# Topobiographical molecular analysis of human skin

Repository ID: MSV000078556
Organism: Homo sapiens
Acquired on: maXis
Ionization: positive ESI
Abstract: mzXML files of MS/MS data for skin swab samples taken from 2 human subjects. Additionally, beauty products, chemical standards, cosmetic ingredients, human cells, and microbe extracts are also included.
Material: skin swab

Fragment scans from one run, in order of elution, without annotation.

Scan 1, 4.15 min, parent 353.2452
# m/z;相対強度
99.0493;0.146
103.0543;0.146
105.0743;0.215
107.0830;0.146
110.9837;0.169
111.1178;0.169
183.0970;0.177
199.1282;0.154
211.1320;0.154
248.0506;0.154
259.0863;0.161
275.1237;0.154
278.0924;0.185
303.1957;0.154
334.2110;0.161
335.1531;0.223
351.2130;1.000
351.6521;0.161

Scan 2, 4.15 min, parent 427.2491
# m/z;相対強度
91.0573;0.357
99.0453;0.286
106.0712;0.329
109.0631;0.300
125.0978;0.300
138.0612;0.300
156.0929;0.300
166.0100;0.343
167.0882;0.300
227.1609;0.286
275.0901;0.329
294.0707;0.314
295.1866;0.371
311.2033;0.314
322.7636;0.329
332.9583;0.314
409.2181;0.500
425.2542;1.000

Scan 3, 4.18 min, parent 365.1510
# m/z;相対強度
91.0534;0.564
113.0584;0.539
144.9954;0.590
170.2012;0.513
203.0922;0.539
223.1394;0.564
243.0986;1.000
246.1346;0.513
277.2275;0.487
280.1549;0.487
293.2153;0.949
309.1606;0.718
337.1614;0.590
363.1395;0.539
363.1759;0.539
363.2218;0.359
363.3062;0.615

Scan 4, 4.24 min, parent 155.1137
# m/z;相対強度
95.0495;0.054
95.0828;0.041
99.0427;0.068
107.0824;0.091
109.1010;1.000
109.1357;0.037
110.1045;0.165
119.0876;0.052
120.0889;0.039
125.0598;0.052
133.9687;0.039
137.0970;0.271
138.0992;0.062
141.0910;0.039
142.9866;0.043
153.0918;0.043

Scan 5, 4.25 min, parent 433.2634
# m/z;相対強度
145.0744;0.081
155.0770;0.113
171.1012;0.122
189.1145;0.135
227.1283;0.671
228.1307;0.185
235.1308;0.132
239.1277;0.078
245.1381;1.000
246.1420;0.157
295.1547;0.125
397.2212;0.238
398.2231;0.151
399.2314;0.081
412.7646;0.085
415.2317;0.909
416.1371;0.078
416.2405;0.144

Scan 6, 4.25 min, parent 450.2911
# m/z;相対強度
120.0441;0.073
125.0957;0.080
152.0260;0.067
227.1293;0.309
228.1307;0.156
245.1376;1.000
246.1394;0.119
247.1414;0.196
260.1047;0.083
262.1480;0.073
329.1741;0.104
372.2968;0.070
397.2220;0.309
407.1130;0.070
415.2321;0.562
416.2346;0.177
433.2130;0.147
438.1879;0.083

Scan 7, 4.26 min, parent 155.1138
# m/z;相対強度
91.0528;0.119
93.0698;0.041
95.0479;0.053
95.0861;0.155
99.0433;0.051
107.0857;0.155
109.0609;0.058
109.1014;1.000
110.1034;0.141
113.9650;0.049
119.0864;0.049
134.0654;0.061
135.0871;0.063
137.0968;0.442

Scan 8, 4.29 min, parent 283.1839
# m/z;相対強度
103.0805;0.068
107.0497;1.000
108.0526;0.130
111.1156;0.051
131.0872;0.059
133.0673;0.103
136.1244;0.057
147.0797;0.116
153.0919;0.073
161.0955;0.103
187.0403;0.068
189.1265;0.341
200.9813;0.105
204.0198;0.078
205.1801;0.062
229.2151;0.097
247.2363;0.111
265.2502;0.057

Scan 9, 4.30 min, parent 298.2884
# m/z;相対強度
95.0848;0.067
96.0898;0.067
97.1020;0.073
117.0892;0.076
123.1144;0.073
149.1326;0.076
167.1415;0.070
177.0965;0.070
179.0678;0.064
188.0776;0.067
197.1048;0.064
219.2074;0.099
234.2085;0.067
239.2348;0.121
240.2354;0.118
257.2461;1.000
258.2501;0.191
275.2583;0.086

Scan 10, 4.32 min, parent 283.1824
# m/z;相対強度
107.0494;1.000
108.0519;0.130
111.1144;0.027
117.0913;0.035
125.1332;0.027
133.0646;0.076
135.1140;0.064
139.1069;0.027
147.0780;0.080
149.0621;0.032
159.9591;0.027
173.0945;0.038
175.1134;0.033
189.1277;0.221
190.1319;0.045
217.0575;0.026
233.1113;0.028
247.2432;0.027

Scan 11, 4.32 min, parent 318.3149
# m/z;相対強度
107.0492;1.000
116.1123;0.377
132.0587;0.334
142.0752;0.304
143.1055;0.275
149.0585;0.348
189.1251;0.551
232.1137;0.275
256.1758;0.334
283.1689;0.551
301.0323;0.334

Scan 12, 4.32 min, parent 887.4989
# m/z;相対強度
91.0553;0.041
121.1030;0.064
125.0576;0.041
131.0826;0.043
146.1108;0.052
172.0973;0.043
186.0979;0.041
211.8026;0.043
377.1886;0.043
382.4699;0.041
451.2732;0.062
455.2230;1.000
455.3114;0.055
456.2270;0.271
457.2316;0.127
470.8154;0.045
477.2087;0.060
477.2869;0.053

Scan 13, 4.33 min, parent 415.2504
# m/z;相対強度
125.0971;1.000
126.0997;0.302
169.0904;0.267
171.0991;0.395
172.1079;0.267
173.0978;0.267
189.1095;0.721
222.1635;0.279
227.1272;0.988
228.1272;0.430
237.1632;0.267
295.1354;0.279
295.1593;0.267
379.2510;0.605
397.2193;0.628
398.2287;0.267
413.0923;0.279
413.2746;0.419

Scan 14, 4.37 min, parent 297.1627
# m/z;相対強度
99.1186;0.066
103.0759;0.112
107.0493;0.542
108.0522;0.092
121.1013;0.150
123.1177;0.112
145.1224;0.133
181.1598;0.069
202.1839;0.081
224.1207;0.066
239.2352;0.271
241.2065;0.072
253.2472;0.072
257.2480;1.000
258.2507;0.282
275.2558;0.395
276.2592;0.219
277.2116;0.098

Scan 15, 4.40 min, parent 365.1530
# m/z;相対強度
131.0850;0.808
137.0585;0.846
149.0258;0.577
155.1430;0.731
163.0797;0.846
167.1442;0.769
177.1231;1.000
182.1271;0.846
183.1051;0.731
189.0934;0.769
199.0413;0.846
251.0342;0.846
251.1319;0.808
277.2079;0.808
309.2116;0.731
323.0780;0.962
362.3234;0.577
363.3368;0.692

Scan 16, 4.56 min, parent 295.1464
# m/z;相対強度
127.1093;0.034
128.0602;0.034
152.0643;0.042
153.0681;0.058
154.0750;0.034
155.0864;0.050
165.0698;0.123
168.0557;0.061
183.0799;0.065
194.0742;0.030
211.0758;1.000
212.0794;0.195
213.0772;0.048
239.2312;0.048
253.0842;0.044
257.2478;0.207
275.2552;0.068
277.1295;0.036

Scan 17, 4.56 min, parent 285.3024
# m/z;相対強度
112.9718;0.129
135.1143;0.241
139.1097;0.123
153.1272;0.200
159.1380;0.212
165.1631;0.123
171.0609;0.147
182.1633;0.123
187.1731;0.135
201.1899;0.129
219.2011;0.123
228.0937;0.153
229.2133;0.129
230.2004;0.129
240.2307;1.000
241.2367;0.341
242.2334;0.129
254.1085;0.141

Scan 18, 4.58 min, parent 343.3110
# m/z;相対強度
96.0879;0.011
105.0337;0.018
149.0960;0.012
163.0755;0.134
164.0818;0.018
171.0999;0.011
181.0553;0.011
223.9093;0.012
240.2325;1.000
241.2346;0.152
242.2349;0.024
264.1089;0.012
269.2308;0.013
291.2272;0.014
299.1552;0.012
305.1515;0.011
315.1296;0.013
341.2721;0.018

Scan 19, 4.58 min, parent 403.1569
# m/z;相対強度
128.0704;0.711
149.0234;0.658
175.9527;0.632
192.0603;0.605
226.0572;0.789
242.0563;0.711
245.0432;0.973
254.0569;0.632
282.0550;1.000
287.0528;0.842
299.0983;0.868
302.0763;0.737
302.1821;0.684
326.0811;0.658
332.2620;0.658
357.0641;0.632
387.2536;0.711
400.2367;0.868

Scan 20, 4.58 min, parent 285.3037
# m/z;相対強度
95.0480;0.333
95.0907;0.351
97.0706;0.386
103.0744;0.333
106.0868;0.702
109.1005;0.351
115.9710;0.368
123.0779;0.333
125.0977;0.491
149.1328;0.351
157.1278;0.474
202.1018;0.403
205.1943;0.456
217.0722;0.509
229.2140;0.456
240.2300;1.000
260.0310;0.351
283.1578;0.368

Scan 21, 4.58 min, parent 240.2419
# m/z;相対強度
105.0332;0.663
109.0997;0.239
113.0754;0.239
117.0913;0.239
136.0826;0.228
162.9654;0.228
163.0746;1.000
215.0966;0.217
220.0909;0.250
226.1013;0.239

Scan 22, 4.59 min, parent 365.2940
# m/z;相対強度
111.1157;0.500
115.0351;0.437
119.0876;0.417
126.0512;0.625
127.0756;0.646
156.0854;0.437
167.1004;0.458
185.1093;0.437
216.1066;0.458
221.1452;0.479
243.1060;0.437
262.2141;1.000
275.1982;0.437
285.2796;0.417
290.2204;0.417
308.2989;0.458
327.1897;0.458
363.2207;0.750

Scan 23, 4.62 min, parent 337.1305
# m/z;相対強度
95.0839;0.226
129.0601;0.307
145.0673;0.339
153.1608;0.307
217.0870;0.419
224.1326;0.419
225.1159;0.307
241.9821;0.371
253.9913;0.323
257.2496;0.290
269.1083;0.371
274.1050;0.355
319.2442;0.355
335.1761;1.000
335.2178;0.484

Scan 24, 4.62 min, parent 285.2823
# m/z;相対強度
96.0879;0.329
106.0855;0.737
111.1157;0.303
115.0778;0.276
125.0976;0.460
135.1196;0.303
139.1158;0.329
143.0951;0.355
149.0696;0.303
178.1698;0.276
188.1759;0.290
199.1759;0.342
203.1802;0.303
211.1089;0.329
240.2319;0.829
243.2425;0.355
245.0796;0.276
285.2857;1.000

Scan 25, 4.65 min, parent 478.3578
# m/z;相対強度
123.0405;0.167
141.0888;0.182
183.0970;0.182
185.0769;0.174
223.1366;0.220
249.1540;0.182
255.1713;0.167
261.1111;0.280
269.1996;0.167
313.7478;0.174
316.2840;1.000
317.2914;0.591
348.6849;0.174
358.2856;0.174
416.2542;0.189
427.3220;0.205
459.2656;0.174
475.4516;0.167

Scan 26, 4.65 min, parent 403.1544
# m/z;相対強度
107.9633;0.468
134.1046;0.489
183.0322;0.660
189.0879;0.489
200.0860;0.489
201.0885;0.638
211.0242;0.681
258.0552;0.744
259.0600;0.766
264.0703;0.510
313.0735;1.000
314.0648;0.787
315.0536;0.660
329.0641;0.510
343.0409;0.660
373.0839;0.617
378.2360;0.574
388.1027;0.660

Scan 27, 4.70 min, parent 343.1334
# m/z;相対強度
105.0337;0.457
153.0177;0.346
163.0746;1.000
171.0297;0.176
179.1078;0.138
181.0114;0.186
196.0513;0.213
199.0272;0.367
205.1227;0.186
239.0692;0.250
240.2327;0.239
245.0723;0.133
267.0641;0.160
289.1817;0.213
299.0932;0.170
301.1739;0.133
305.2555;0.197
328.0954;0.181

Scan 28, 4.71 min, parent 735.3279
# m/z;相対強度
155.1058;0.793
159.1154;0.793
225.1368;0.862
278.1686;0.862
307.0018;0.897
381.1687;0.827
393.2019;0.793
434.2186;0.793
471.1091;0.827
531.1025;0.862
556.3718;0.759
558.6204;0.759
578.7220;0.931
610.9600;0.827
654.3958;0.793
656.0956;0.759
732.1656;0.793
733.4146;1.000

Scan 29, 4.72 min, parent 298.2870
# m/z;相対強度
95.0860;0.128
97.1001;0.073
132.0816;0.070
135.1149;0.067
145.1248;0.070
150.1420;0.076
153.0919;0.076
163.1432;0.079
213.0923;0.067
237.2258;0.079
239.2326;0.324
257.2482;1.000
258.2514;0.271
275.2599;0.160
279.1927;0.087
280.2615;0.434
281.2629;0.195
290.2747;0.090

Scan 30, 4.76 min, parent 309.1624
# m/z;相対強度
107.0486;0.662
133.0650;1.000
137.0592;0.875
147.0434;0.712
147.0793;0.637
161.0615;0.850
163.0737;0.963
179.0725;0.487
185.0964;0.763
230.0902;0.437
235.0753;0.750
236.0806;0.437
255.1028;0.513
267.1035;0.887
275.2023;0.425
277.1229;0.600
278.1248;0.412
289.1773;0.412

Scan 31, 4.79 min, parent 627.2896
# m/z;相対強度
155.0637;0.591
155.1008;0.477
158.9850;0.568
198.0439;0.500
225.1248;0.477
229.1428;1.000
244.9509;0.545
281.1742;0.568
287.1532;0.477
293.2086;0.545
304.0583;0.500
345.1447;0.568
417.2525;0.614
439.2150;0.500
516.7406;0.523
520.2401;0.500
617.3947;0.705
625.3204;0.773

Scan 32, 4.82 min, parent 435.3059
# m/z;相対強度
95.0616;0.054
107.0459;0.054
121.0409;0.092
139.0487;0.097
165.0619;0.064
191.0668;0.069
249.1476;0.061
255.0251;0.054
289.0679;0.061
317.0676;0.071
327.0615;0.085
345.0583;0.095
346.0575;0.054
359.0859;0.057
387.0630;0.090
418.1237;0.109
433.1492;1.000
433.2540;0.057

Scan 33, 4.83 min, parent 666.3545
# m/z;相対強度
111.0466;0.085
155.0693;0.348
156.0720;0.044
169.1058;0.035
173.0798;0.067
217.1097;0.144
218.1045;0.043
288.2910;0.053
335.2161;0.036
433.2039;0.040
455.1235;0.055
489.9265;0.036
605.2883;0.038
647.3298;0.036
649.3073;1.000
650.3112;0.299
651.3093;0.127
664.3895;0.051

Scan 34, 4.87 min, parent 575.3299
# m/z;相対強度
157.0905;0.184
227.1287;1.000
228.1276;0.200
337.1031;0.212
363.2192;0.196
387.2022;0.518
388.1988;0.259
397.2193;0.192
398.2182;0.133
403.1994;0.141
415.2308;0.357
416.2211;0.153
521.2717;0.157
539.2788;0.263
540.2858;0.188
557.2938;0.365
558.2995;0.145
575.3292;0.188

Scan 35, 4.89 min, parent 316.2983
# m/z;相対強度
105.0331;0.166
123.0823;0.258
137.1352;0.209
147.1142;0.166
149.0584;1.000
155.1075;0.215
183.1053;0.209
209.1189;0.227
227.1278;0.166
229.0509;0.730
230.0544;0.221
245.2206;0.227
257.0441;0.338
280.2621;0.846
285.0389;0.319
297.1520;0.350
298.2738;0.650
300.0633;0.221

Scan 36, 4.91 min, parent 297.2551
# m/z;相対強度
97.0648;0.136
107.0851;0.157
109.1008;0.184
127.1133;0.232
135.1164;0.136
136.1182;0.126
137.1326;0.119
153.1263;0.116
157.0822;0.136
167.1441;0.140
233.2298;0.208
239.2360;0.328
257.2472;1.000
258.2487;0.249
275.2578;0.208
276.2621;0.143
279.1410;0.143
279.2322;0.229

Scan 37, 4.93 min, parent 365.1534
# m/z;相対強度
111.0424;0.769
121.1009;0.846
145.0602;0.846
147.1075;0.846
164.1529;0.769
171.1260;0.808
191.1082;0.808
206.9268;0.846
210.1119;0.615
231.1303;0.500
239.0591;0.769
239.1544;0.923
292.1951;0.769
313.0474;0.808
331.2627;1.000
350.2199;0.731
362.1932;0.769
363.1666;0.769

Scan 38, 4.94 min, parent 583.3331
# m/z;相対強度
105.0682;0.840
108.0522;0.880
125.0978;0.800
129.0737;1.000
171.1364;0.840
175.1432;0.840
239.0776;0.840
245.1408;0.800
250.9145;1.000
261.0421;0.880
262.1128;0.920
309.2074;0.880
388.6970;0.840
435.2882;0.880
466.5246;0.920
493.1182;1.000
580.3159;0.840
581.1878;0.920

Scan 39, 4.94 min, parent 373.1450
# m/z;相対強度
118.0485;0.318
127.0409;0.412
168.0020;0.341
183.0285;0.917
193.0203;0.318
202.0594;0.306
211.0261;0.377
215.0762;0.330
237.1019;0.341
243.0722;0.353
271.0663;0.306
281.2101;0.588
283.0540;0.353
297.0698;0.388
300.0625;0.423
337.1980;0.318
343.0824;1.000
358.1046;0.600

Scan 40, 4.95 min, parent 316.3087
# m/z;相対強度
105.0322;0.149
107.0871;0.084
108.0811;0.088
111.1157;0.084
119.0796;0.078
135.1149;0.111
149.0595;0.419
223.0682;0.084
245.2267;0.162
254.2478;0.193
262.2527;0.301
263.2728;0.091
268.2632;0.155
279.2307;0.125
280.2630;0.669
281.2625;0.263
298.2741;1.000
299.2755;0.189

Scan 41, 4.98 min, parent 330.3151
# m/z;相対強度
93.0698;0.110
109.1012;0.091
125.0933;0.084
139.0089;0.084
149.0586;0.581
150.0603;0.182
163.1178;0.078
211.1982;0.101
236.0469;0.091
251.2358;0.117
253.1049;0.088
264.2678;0.315
277.2514;0.107
294.2792;1.000
295.2798;0.195
298.1487;0.084
312.2900;0.179
313.2957;0.091

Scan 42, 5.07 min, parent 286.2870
# m/z;相対強度
95.0838;0.077
97.0669;0.040
107.0830;0.036
125.0949;0.041
127.0786;0.043
129.0646;0.038
147.1171;0.038
163.1462;0.110
177.1627;0.050
187.1681;0.041
197.1898;0.069
233.2268;0.079
238.2514;0.167
241.1632;0.040
250.2507;0.055
251.1985;0.046
268.2635;1.000
269.2680;0.189

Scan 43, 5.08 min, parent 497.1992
# m/z;相対強度
107.0851;0.452
163.0390;0.547
186.9288;0.500
205.1231;0.595
207.0983;0.524
244.2171;0.524
262.1194;0.500
283.2617;0.476
284.9205;0.476
291.1628;0.452
293.2086;0.476
340.1873;0.452
379.2070;0.452
427.1671;0.643
436.2509;0.452
437.2455;0.428
470.8673;0.476
495.3003;1.000

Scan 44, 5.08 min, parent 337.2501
# m/z;相対強度
133.0842;0.618
186.1278;0.765
208.8559;0.618
239.1635;0.618
271.2029;0.647
304.1692;0.588
305.1964;0.588
321.1688;0.647
324.2260;0.559
335.2179;1.000

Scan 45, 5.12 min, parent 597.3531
# m/z;相対強度
95.0907;0.214
125.0964;0.265
211.0800;0.235
246.1410;0.194
255.1555;0.204
283.1548;0.245
293.2121;0.224
365.1385;0.204
368.2000;0.204
371.1893;0.204
377.1812;0.194
389.2414;0.194
403.2794;0.235
515.1556;0.286
565.3257;0.204
580.6750;0.255
595.3400;1.000
595.4908;0.224

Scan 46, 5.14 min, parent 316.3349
# m/z;相対強度
105.0317;0.050
107.0830;0.064
113.0563;0.062
135.1149;0.048
149.0601;0.178
150.0616;0.082
150.1249;0.050
179.1786;0.053
241.1848;0.053
248.2571;0.062
264.2722;0.066
265.2487;0.066
282.0817;0.053
282.2799;0.680
283.2791;0.073
295.9421;0.050
300.2897;1.000
301.2938;0.171

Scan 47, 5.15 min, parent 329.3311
# m/z;相対強度
99.0444;0.025
105.0742;0.028
113.0584;0.026
129.0623;0.047
130.0762;0.026
131.0826;0.029
149.0583;0.148
149.1326;0.045
171.1415;0.025
243.1029;0.024
257.0707;0.024
268.2629;1.000
269.2661;0.139
270.2429;0.026
270.2674;0.037
277.2209;0.055
286.2835;0.082
286.3383;0.026

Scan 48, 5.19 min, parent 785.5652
# m/z;相対強度
93.0697;0.073
105.0804;0.073
117.0698;0.076
129.0533;0.080
151.0740;0.125
247.0870;0.080
259.1406;0.076
268.2637;1.000
269.2648;0.181
326.1261;0.083
371.3263;0.628
372.3303;0.323
374.2882;0.094
375.1874;0.076
437.1942;0.236
438.2033;0.094
468.2738;0.076
593.4789;0.087

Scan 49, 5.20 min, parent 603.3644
# m/z;相対強度
125.0982;0.064
126.1000;0.058
135.0801;0.049
153.0922;0.089
227.1282;0.687
228.1315;0.110
245.1381;0.071
397.2217;0.545
398.2222;0.118
415.2325;1.000
416.2365;0.255
417.2347;0.063
418.2386;0.058
549.3044;0.126
567.3148;0.411
568.3209;0.134
585.3278;0.387
586.3299;0.177

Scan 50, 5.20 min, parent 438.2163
# m/z;相対強度
119.0833;0.913
129.1255;0.913
149.0744;0.869
190.0157;0.826
209.0426;0.869
223.0622;1.000
252.2103;0.826
274.1278;0.913
311.1820;0.913
359.1383;0.956
392.1891;0.826
393.1820;0.826
397.1989;0.652
402.2696;0.869
415.1918;0.913
416.2052;1.000
435.2712;1.000

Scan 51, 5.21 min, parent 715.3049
# m/z;相対強度
117.0334;0.221
122.0346;0.081
137.0590;0.262
145.0297;0.430
146.0298;0.196
149.0595;0.112
153.0928;0.084
177.0556;1.000
178.0577;0.159
189.0913;0.143
203.1020;0.143
205.0519;0.122
247.0554;0.125
295.1337;0.153
327.1564;0.237
328.1633;0.106
353.1000;0.125
713.3737;0.097

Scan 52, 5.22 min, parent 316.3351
# m/z;相対強度
97.0628;0.159
105.0333;0.235
106.0886;0.248
113.0965;0.152
121.0998;0.159
141.0273;0.166
143.0889;0.152
149.0610;1.000
150.0616;0.172
150.1030;0.152
172.1182;0.172
193.9938;0.145
246.0941;0.145
271.0587;0.145
279.2298;0.517
283.1880;0.214
289.1307;0.172
313.3146;0.152

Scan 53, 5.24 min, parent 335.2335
# m/z;相対強度
106.0424;0.474
135.0825;0.333
135.1172;0.369
148.1219;0.351
149.0582;1.000
150.0616;0.702
151.0691;0.369
152.0702;0.386
157.0905;0.386
192.1043;0.386
195.0947;0.439
244.0058;0.351
249.1444;0.351
263.0566;0.439
273.1413;0.369
277.1779;0.439
303.0744;0.351
333.1601;0.544

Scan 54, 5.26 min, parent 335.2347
# m/z;相対強度
126.1338;0.750
137.0910;0.750
137.1259;0.714
149.0580;0.750
150.0650;1.000
198.0046;0.857
208.1066;0.714
211.1665;0.786
230.0616;0.750
241.1229;0.786
249.1224;0.786
277.1117;0.786
288.0702;0.786
289.2220;0.893
292.1303;0.893
313.0577;0.714
320.2287;0.786
333.2265;0.714

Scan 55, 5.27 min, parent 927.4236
# m/z;相対強度
129.0705;0.109
247.9381;0.141
248.9220;0.117
319.9383;0.137
341.9296;0.168
391.2015;0.109
545.9693;0.195
565.9536;0.125
649.7955;0.098
677.9825;0.113
678.9765;0.223
679.9702;0.148
716.6259;0.105
730.0256;0.098
791.0009;0.148
791.9998;0.113
923.0142;1.000
924.0139;0.621

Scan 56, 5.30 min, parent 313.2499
# m/z;相対強度
95.0907;0.178
105.0340;0.390
126.0244;0.185
149.0576;1.000
151.1144;0.288
167.1440;0.178
205.0832;0.144
207.1497;0.192
215.8903;0.144
249.2197;0.171
271.1831;0.171
277.2137;0.349
287.0839;0.144
289.0360;0.164
293.2128;0.308
294.2444;0.144
295.2233;0.466
311.1960;0.144

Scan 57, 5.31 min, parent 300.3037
# m/z;相対強度
103.0744;0.038
111.1198;0.045
117.0892;0.040
163.0796;0.046
239.2391;0.086
243.0981;0.041
252.2702;0.101
253.2679;0.042
257.2460;0.146
258.2516;0.065
264.2693;0.097
265.2701;0.041
275.2589;0.092
276.2571;0.051
282.2793;1.000
283.2812;0.377
284.2867;0.087
285.2801;0.052

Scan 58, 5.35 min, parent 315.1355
# m/z;相対強度
91.0553;0.051
93.0697;0.062
105.0345;0.276
106.0355;0.075
109.0982;0.043
119.0875;0.049
125.1332;0.047
149.0594;1.000
149.0889;0.053
149.1277;0.043
150.0618;0.079
177.0876;0.056
211.0885;0.049
281.2173;0.085
295.1931;0.043
295.2415;0.049
297.1982;0.049
313.2686;0.043

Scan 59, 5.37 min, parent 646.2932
# m/z;相対強度
105.0338;0.146
106.0373;0.013
149.0600;0.788
150.0640;0.081
151.0623;0.013
315.1228;0.264
316.1260;0.049
317.1269;0.016
331.1888;0.021
332.1478;0.084
333.1537;0.034
333.2070;0.011
334.1593;0.017
335.2305;0.011
337.1050;1.000
337.2375;0.013

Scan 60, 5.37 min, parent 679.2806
# m/z;相対強度
133.1025;0.091
137.1273;0.072
199.1688;0.075
231.0383;0.078
269.0753;0.140
337.1044;0.368
338.1057;0.176
353.2098;0.081
355.7177;0.075
365.1348;1.000
366.1377;0.260
366.2252;0.078
367.1370;0.107
385.1643;0.075
444.1635;0.107
462.6799;0.081
661.8415;0.075
677.4507;0.088
